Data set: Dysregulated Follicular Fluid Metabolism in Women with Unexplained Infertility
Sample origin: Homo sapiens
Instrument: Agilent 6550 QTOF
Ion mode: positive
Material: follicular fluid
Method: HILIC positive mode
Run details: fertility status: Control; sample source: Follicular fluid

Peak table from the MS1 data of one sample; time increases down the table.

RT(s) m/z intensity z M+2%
59 540.5301 1.2e5 - -
59 358.2241 1.0e5 1 -
59 647.4528 9.1e4 - -
59 372.2396 8.6e4 1 -
59 663.4479 4.9e4 1 -
59 685.4292 3.7e4 1 -
59 304.2964 2.3e4 1 -
59 707.4839 1.5e4 1 -
59 537.3889 1.5e4 - -
63 338.3384 1.9e5 1 -
63 599.3851 1.4e5 1 -
63 629.3250 5.3e4 1 41
63 607.2593 4.8e4 - -
63 315.2270 4.5e4 - -
63 678.4721 4.0e4 - -
63 634.4462 3.9e4 - -
63 722.4983 3.7e4 - -
63 766.5240 3.4e4 - -
63 590.4204 3.3e4 - -
63 351.3330 2.8e4 - -
63 810.5493 2.7e4 - -
63 546.3936 2.2e4 - -
63 356.1823 1.7e4 - -
63 502.3687 1.4e4 - -
63 512.4101 1.1e4 - -
63 614.4773 1.1e4 - -
63 556.4361 1.1e4 1 -
63 600.4614 9.5e3 - -
63 468.3843 8.8e3 - -
63 644.4867 8.4e3 - -
66 609.2792 1.2e7 1 12
66 389.2479 3.7e5 1 -
66 331.2063 2.4e5 - -
66 631.2571 1.0e5 1 -
66 367.2652 6.6e4 1 -
66 579.2648 6.6e4 - -
66 447.2884 6.0e4 - -
66 384.2914 4.7e4 - -
66 150.1259 4.2e4 1 -
66 608.2650 4.0e4 - -
